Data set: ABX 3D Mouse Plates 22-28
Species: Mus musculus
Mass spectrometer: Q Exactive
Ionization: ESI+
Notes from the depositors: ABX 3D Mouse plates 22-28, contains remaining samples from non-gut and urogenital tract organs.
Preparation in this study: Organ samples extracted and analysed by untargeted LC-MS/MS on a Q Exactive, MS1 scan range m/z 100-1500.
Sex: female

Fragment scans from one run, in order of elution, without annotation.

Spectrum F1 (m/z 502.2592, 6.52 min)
data <- data.frame(m_z = c(154.942, 179.973, 192.957, 197.983, 332.114, 441.206, 459.217, 460.222, 477.227, 502.262),
  int = c(9, 15, 5, 27, 5, 56, 100, 10, 7, 14))

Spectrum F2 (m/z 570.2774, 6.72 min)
data <- data.frame(m_z = c(124.937, 142.948, 214.989, 216.986, 234.995, 465.235, 466.237, 483.245, 484.251, 570.275),
  int = c(32, 8, 2, 12, 14, 100, 10, 65, 3, 5))

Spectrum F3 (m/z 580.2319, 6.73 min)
data <- data.frame(m_z = c(181.930, 183.945, 199.940, 226.940, 227.935, 245.945, 280.298, 283.961, 313.970, 550.222),
  int = c(12, 9, 9, 9, 89, 5, 11, 100, 5, 9))

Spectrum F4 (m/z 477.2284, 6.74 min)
data <- data.frame(m_z = c(136.931, 154.942, 172.952, 190.963, 210.967, 228.978, 304.784, 341.235, 459.219, 477.228),
  int = c(22, 42, 65, 11, 45, 42, 4, 4, 13, 100))

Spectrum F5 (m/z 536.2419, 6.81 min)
data <- data.frame(m_z = c(66.033, 155.098, 195.945, 213.956, 226.940, 251.970, 269.981, 536.239),
  int = c(4, 6, 9, 100, 9, 7, 57, 10))

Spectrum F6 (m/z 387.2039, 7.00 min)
data <- data.frame(m_z = c(81.032, 131.001, 267.162, 285.173, 286.176, 303.183, 320.914, 341.199, 347.219, 369.209),
  int = c(4, 4, 9, 100, 8, 57, 5, 9, 82, 8))

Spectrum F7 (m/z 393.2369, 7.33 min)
data <- data.frame(m_z = c(56.965, 135.093, 155.011, 171.032, 238.916, 245.298, 319.194, 320.198, 337.204, 338.209),
  int = c(4, 2, 3, 2, 3, 3, 100, 6, 85, 11))

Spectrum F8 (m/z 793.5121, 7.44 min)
data <- data.frame(m_z = c(219.010, 319.193, 320.200, 337.205, 338.207, 393.230, 633.919, 662.612, 728.445),
  int = c(3, 100, 4, 91, 4, 49, 4, 4, 4))

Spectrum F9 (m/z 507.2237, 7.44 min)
data <- data.frame(m_z = c(88.039, 190.117, 198.987, 319.191, 329.973, 337.204, 387.181, 393.231, 442.494, 461.214),
  int = c(21, 15, 18, 100, 15, 58, 51, 22, 16, 19))

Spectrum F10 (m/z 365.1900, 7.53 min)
data <- data.frame(m_z = c(130.847, 214.118, 247.179, 274.890, 281.119, 283.137, 299.129, 301.146, 319.156, 342.174),
  int = c(5, 5, 5, 5, 32, 8, 9, 100, 49, 5))

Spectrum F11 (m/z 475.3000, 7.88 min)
data <- data.frame(m_z = c(57.070, 134.982, 251.046, 252.050, 307.108, 308.112, 341.306, 363.171, 364.174, 419.232),
  int = c(23, 12, 80, 4, 57, 3, 3, 100, 9, 13))

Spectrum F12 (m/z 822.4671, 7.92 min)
data <- data.frame(m_z = c(51.987, 59.887, 62.982, 77.080, 88.997, 162.907, 184.074, 327.226, 430.173, 457.207),
  int = c(6, 6, 9, 6, 34, 7, 11, 100, 9, 6))

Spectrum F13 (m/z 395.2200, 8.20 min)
data <- data.frame(m_z = c(116.972, 145.016, 158.995, 173.011, 174.990, 177.006, 189.005, 313.167, 331.177, 349.188),
  int = c(30, 26, 28, 54, 59, 26, 45, 52, 100, 56))

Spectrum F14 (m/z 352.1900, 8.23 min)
data <- data.frame(m_z = c(72.937, 80.948, 125.888, 180.232, 307.135, 309.150, 311.166, 327.160, 329.177, 347.187),
  int = c(4, 4, 3, 4, 21, 36, 27, 28, 100, 22))

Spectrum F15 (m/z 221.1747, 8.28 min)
data <- data.frame(m_z = c(81.019, 90.977, 94.026, 95.086, 113.964, 138.949, 138.958, 156.969, 171.013, 171.191),
  int = c(38, 11, 23, 7, 8, 7, 43, 100, 6, 6))

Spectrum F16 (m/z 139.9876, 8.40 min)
data <- data.frame(m_z = c(57.935, 72.937, 74.097, 98.961, 114.089, 116.972, 139.988),
  int = c(16, 3, 24, 8, 2, 100, 5))

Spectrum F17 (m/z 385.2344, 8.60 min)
data <- data.frame(m_z = c(57.070, 184.073, 264.268, 265.269, 305.207, 315.760, 385.234),
  int = c(6, 53, 30, 5, 5, 5, 100))

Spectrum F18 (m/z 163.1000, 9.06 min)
data <- data.frame(m_z = c(71.929, 72.937, 90.947, 105.033, 108.958, 113.964, 122.071, 131.974, 163.098),
  int = c(4, 27, 10, 3, 3, 100, 4, 38, 63))

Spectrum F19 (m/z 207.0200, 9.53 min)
data <- data.frame(m_z = c(115.964, 116.972, 133.974, 156.990, 165.113, 165.991, 184.001),
  int = c(100, 3, 26, 6, 9, 10, 16))

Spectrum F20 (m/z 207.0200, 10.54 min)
data <- data.frame(m_z = c(115.964, 116.972, 133.974, 156.991, 165.991, 184.001),
  int = c(100, 3, 34, 2, 9, 15))

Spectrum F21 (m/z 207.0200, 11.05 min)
data <- data.frame(m_z = c(115.964, 133.974, 156.991, 165.113, 165.991, 184.001),
  int = c(100, 30, 4, 3, 9, 15))

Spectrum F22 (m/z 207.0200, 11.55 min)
data <- data.frame(m_z = c(115.964, 133.974, 156.990, 165.991, 184.001),
  int = c(100, 31, 5, 6, 12))

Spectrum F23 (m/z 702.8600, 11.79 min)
data <- data.frame(m_z = c(90.977, 158.964, 184.074, 226.951, 294.937, 362.926, 430.914),
  int = c(49, 57, 4, 100, 5, 13, 3))

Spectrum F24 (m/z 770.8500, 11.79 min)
data <- data.frame(m_z = c(90.977, 158.964, 226.951, 294.938, 362.926, 430.913),
  int = c(56, 63, 100, 4, 15, 5))

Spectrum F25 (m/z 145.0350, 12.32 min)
data <- data.frame(m_z = c(62.929, 84.960, 97.008, 102.970, 103.956, 104.008, 121.966, 122.019, 140.030, 145.035),
  int = c(6, 11, 6, 3, 5, 3, 39, 100, 3, 3))
